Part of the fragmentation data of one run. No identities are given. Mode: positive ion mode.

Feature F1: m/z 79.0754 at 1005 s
TALL (> 40 %): 63.9979. MEDIUM (10–40 %): 61.0108. SHORT (≤ 10 %): 62.0186,62.9900.

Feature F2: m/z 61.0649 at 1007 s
TALL (> 40 %): 61.0649. MEDIUM (10–40 %): 61.0398,61.0843.

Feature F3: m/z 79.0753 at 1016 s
TALL (> 40 %): 63.9979. MEDIUM (10–40 %): 61.0108. SHORT (≤ 10 %): 62.0186,62.9901.

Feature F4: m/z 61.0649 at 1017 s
TALL (> 40 %): 61.0649. MEDIUM (10–40 %): 61.0398,61.0843.

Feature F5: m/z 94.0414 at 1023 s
TALL (> 40 %): 94.0414. MEDIUM (10–40 %): 66.0465. SHORT (≤ 10 %): 53.0389,65.0387,92.0572.

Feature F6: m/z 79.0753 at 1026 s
TALL (> 40 %): 63.9978. MEDIUM (10–40 %): 61.0108. SHORT (≤ 10 %): 62.0186,62.9901.

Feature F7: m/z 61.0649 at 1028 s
TALL (> 40 %): 61.0649. MEDIUM (10–40 %): 61.0398. SHORT (≤ 10 %): 61.0871.

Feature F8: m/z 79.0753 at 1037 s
TALL (> 40 %): 63.9978. MEDIUM (10–40 %): 61.0108. SHORT (≤ 10 %): 62.0186,62.9900.

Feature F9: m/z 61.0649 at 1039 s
TALL (> 40 %): 61.0649. MEDIUM (10–40 %): 61.0398. SHORT (≤ 10 %): 61.0871.

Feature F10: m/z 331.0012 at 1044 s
TALL (> 40 %): 98.9842. SHORT (≤ 10 %): 100.9885,116.9948,131.0104,174.9922,176.9892,203.1068,208.1345,285.1847,313.1791.

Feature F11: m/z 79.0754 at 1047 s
TALL (> 40 %): 63.9979. MEDIUM (10–40 %): 61.0108. SHORT (≤ 10 %): 62.0186,62.9900.

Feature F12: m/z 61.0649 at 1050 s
TALL (> 40 %): 61.0649. MEDIUM (10–40 %): 61.0398.

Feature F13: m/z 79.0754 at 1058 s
TALL (> 40 %): 63.9979. MEDIUM (10–40 %): 61.0108. SHORT (≤ 10 %): 62.0186,62.9900.

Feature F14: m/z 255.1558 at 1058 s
TALL (> 40 %): 209.1172. MEDIUM (10–40 %): 237.1120,255.1565. SHORT (≤ 10 %): 57.0700,111.0441,153.0547,181.0494,181.0859,191.1067,199.0966.

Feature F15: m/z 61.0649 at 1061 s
TALL (> 40 %): 61.0649. MEDIUM (10–40 %): 61.0398,61.0843.

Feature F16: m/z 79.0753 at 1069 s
TALL (> 40 %): 63.9978. MEDIUM (10–40 %): 61.0108. SHORT (≤ 10 %): 62.0186,62.9901.

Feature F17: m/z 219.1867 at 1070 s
TALL (> 40 %): 219.1868. SHORT (≤ 10 %): 82.9449,94.0651,95.0493,137.0710,145.1012,159.1167,161.1325,173.1320,201.1636.

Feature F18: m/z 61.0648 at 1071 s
TALL (> 40 %): 61.0649. MEDIUM (10–40 %): 61.0398. SHORT (≤ 10 %): 61.0871.

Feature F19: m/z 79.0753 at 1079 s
TALL (> 40 %): 63.9979. MEDIUM (10–40 %): 61.0108. SHORT (≤ 10 %): 62.0186,62.9900.

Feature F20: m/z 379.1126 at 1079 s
TALL (> 40 %): 311.1259. MEDIUM (10–40 %): 142.9386. SHORT (≤ 10 %): 90.9767,121.1011,210.1978,329.1357,347.2200,361.1752.

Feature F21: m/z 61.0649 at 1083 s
TALL (> 40 %): 61.0649. MEDIUM (10–40 %): 61.0398. SHORT (≤ 10 %): 61.0870.

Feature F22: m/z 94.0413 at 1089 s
TALL (> 40 %): 94.0414. MEDIUM (10–40 %): 66.0465. SHORT (≤ 10 %): 53.0388,56.9033,92.0576.

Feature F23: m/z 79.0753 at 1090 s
TALL (> 40 %): 63.9978. MEDIUM (10–40 %): 61.0108. SHORT (≤ 10 %): 62.0186,62.9900.

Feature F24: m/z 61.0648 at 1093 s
TALL (> 40 %): 61.0649. MEDIUM (10–40 %): 61.0398. SHORT (≤ 10 %): 61.0870.

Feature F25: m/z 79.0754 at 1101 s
TALL (> 40 %): 63.9978. MEDIUM (10–40 %): 61.0108. SHORT (≤ 10 %): 62.0186,62.9899,73.9808.

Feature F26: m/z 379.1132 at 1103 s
TALL (> 40 %): 311.1259. MEDIUM (10–40 %): 142.9386. SHORT (≤ 10 %): 83.0855,89.0597,90.9767,133.0861,329.1365,346.9728.

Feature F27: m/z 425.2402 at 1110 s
TALL (> 40 %): 145.0648,258.1485,280.1302,298.1408. MEDIUM (10–40 %): 185.0573,230.1538,252.1355. SHORT (≤ 10 %): 81.0699,108.0784,357.1463.

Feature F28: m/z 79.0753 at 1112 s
TALL (> 40 %): 63.9978. MEDIUM (10–40 %): 61.0108. SHORT (≤ 10 %): 62.0186,62.9901.

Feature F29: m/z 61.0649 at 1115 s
TALL (> 40 %): 61.0649. MEDIUM (10–40 %): 61.0398. SHORT (≤ 10 %): 61.0870.

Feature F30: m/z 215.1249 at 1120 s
TALL (> 40 %): 215.1254. SHORT (≤ 10 %): 74.0964,145.1011,155.0855,159.1170,171.1166,173.1323,187.1484,197.1327,201.0244.

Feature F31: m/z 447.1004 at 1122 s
TALL (> 40 %): 311.1259. MEDIUM (10–40 %): 142.9386. SHORT (≤ 10 %): 89.0597,90.9767,105.0699,121.0646,208.2311,321.1438,329.1350,379.1844.

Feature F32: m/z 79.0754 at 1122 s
TALL (> 40 %): 63.9979. MEDIUM (10–40 %): 61.0108. SHORT (≤ 10 %): 62.0186,62.9900.

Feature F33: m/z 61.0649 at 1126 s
TALL (> 40 %): 61.0649. MEDIUM (10–40 %): 61.0398. SHORT (≤ 10 %): 61.0871.

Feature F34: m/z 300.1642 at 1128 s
TALL (> 40 %): 227.0580,240.0276. MEDIUM (10–40 %): 242.0224,282.1847,300.1649. SHORT (≤ 10 %): 63.9205,92.1260,184.0161,200.9546,286.0726.

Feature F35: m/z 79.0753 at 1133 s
TALL (> 40 %): 63.9979. MEDIUM (10–40 %): 61.0108. SHORT (≤ 10 %): 62.0186,62.9901.

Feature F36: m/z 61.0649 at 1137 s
TALL (> 40 %): 61.0649. MEDIUM (10–40 %): 61.0398. SHORT (≤ 10 %): 61.0870.

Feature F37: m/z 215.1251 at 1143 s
TALL (> 40 %): 215.1252. SHORT (≤ 10 %): 74.0964,95.0856,131.0853,133.1009,145.1009,159.1167,173.1321,187.1481,201.0245.

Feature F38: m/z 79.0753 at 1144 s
TALL (> 40 %): 63.9978. MEDIUM (10–40 %): 61.0108. SHORT (≤ 10 %): 62.0186,62.9900.

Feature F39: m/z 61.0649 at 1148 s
TALL (> 40 %): 61.0649. MEDIUM (10–40 %): 61.0398. SHORT (≤ 10 %): 61.0870.

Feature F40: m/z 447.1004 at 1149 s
TALL (> 40 %): 311.1259. MEDIUM (10–40 %): 142.9386. SHORT (≤ 10 %): 69.0700,90.9767,111.1169,187.1119,208.2342,293.1505.

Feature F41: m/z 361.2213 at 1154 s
TALL (> 40 %): 129.0182,185.0809,361.2161. SHORT (≤ 10 %): 58.0653,91.0543,92.0574,157.0134,269.3026,305.1644,343.2245.

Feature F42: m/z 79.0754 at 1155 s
TALL (> 40 %): 63.9979. MEDIUM (10–40 %): 61.0108. SHORT (≤ 10 %): 62.0186,62.9901.

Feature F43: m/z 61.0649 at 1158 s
TALL (> 40 %): 61.0650. MEDIUM (10–40 %): 61.0398,61.0843.

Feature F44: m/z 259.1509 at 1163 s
TALL (> 40 %): 259.1513. MEDIUM (10–40 %): 215.0401,245.0503. SHORT (≤ 10 %): 129.0546,201.0244,201.1638,213.1636,229.1182,241.1582,241.1949.

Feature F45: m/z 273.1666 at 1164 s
TALL (> 40 %): 255.1740,273.1676. SHORT (≤ 10 %): 175.1117,227.1798.

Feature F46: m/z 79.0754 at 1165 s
TALL (> 40 %): 63.9978. MEDIUM (10–40 %): 61.0108. SHORT (≤ 10 %): 62.0186,62.9900.

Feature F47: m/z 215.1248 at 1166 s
TALL (> 40 %): 215.1252. SHORT (≤ 10 %): 74.0964,80.9290,95.0854,145.1011,159.1169,171.0141,173.1329,197.1328,201.0244.

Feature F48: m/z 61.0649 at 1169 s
TALL (> 40 %): 61.0649. MEDIUM (10–40 %): 61.0398. SHORT (≤ 10 %): 61.0870.

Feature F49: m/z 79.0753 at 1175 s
TALL (> 40 %): 63.9979. MEDIUM (10–40 %): 61.0108. SHORT (≤ 10 %): 62.0186,62.9901,74.9196.

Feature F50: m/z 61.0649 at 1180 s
TALL (> 40 %): 61.0649. MEDIUM (10–40 %): 61.0398.

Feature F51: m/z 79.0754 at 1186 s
TALL (> 40 %): 63.9979. MEDIUM (10–40 %): 61.0108. SHORT (≤ 10 %): 54.9475,62.0186,62.9900.

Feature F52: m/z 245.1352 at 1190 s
TALL (> 40 %): 245.1356. MEDIUM (10–40 %): 201.0244,231.0348. SHORT (≤ 10 %): 87.0440,115.0388,184.8891,187.0087,213.1097,215.0400,217.0191.

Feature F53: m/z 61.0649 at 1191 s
TALL (> 40 %): 61.0649. MEDIUM (10–40 %): 61.0398,61.0843.

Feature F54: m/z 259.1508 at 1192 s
TALL (> 40 %): 259.1513. MEDIUM (10–40 %): 215.0401,245.0505. SHORT (≤ 10 %): 122.9829,129.0183,201.0247,206.9273,206.9393,229.1183,231.0351.

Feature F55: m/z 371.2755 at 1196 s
TALL (> 40 %): 371.2765. MEDIUM (10–40 %): 268.2631. SHORT (≤ 10 %): 82.9449,89.0596,91.0574,105.0731,123.0806,137.0961,285.0092,311.1260.

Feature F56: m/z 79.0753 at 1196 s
TALL (> 40 %): 63.9978. MEDIUM (10–40 %): 61.0108. SHORT (≤ 10 %): 54.9865,62.0186,62.9809,62.9900,70.9672.

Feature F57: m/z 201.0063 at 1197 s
TALL (> 40 %): 108.9593,145.1013,154.9649,159.1166,184.0161. MEDIUM (10–40 %): 168.9548,171.1515.

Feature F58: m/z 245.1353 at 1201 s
TALL (> 40 %): 245.1357. MEDIUM (10–40 %): 201.0246,231.0349. SHORT (≤ 10 %): 115.0389,149.0606,187.0087,213.1100,215.0401,217.0196.

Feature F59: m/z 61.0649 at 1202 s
TALL (> 40 %): 61.0649. MEDIUM (10–40 %): 61.0398,61.0843.

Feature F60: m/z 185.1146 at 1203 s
TALL (> 40 %): 185.1149. SHORT (≤ 10 %): 52.8934,83.0855,88.0050,143.0853.

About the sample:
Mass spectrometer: Q Exactive HF
Sample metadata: material: river surface water; method: LC-HRMS Q Exactive HF, positive mode; extract: solid-phase extraction (HLB disk), acetonitrile/water 10:90; setting: river, Luxembourg monitoring
Study: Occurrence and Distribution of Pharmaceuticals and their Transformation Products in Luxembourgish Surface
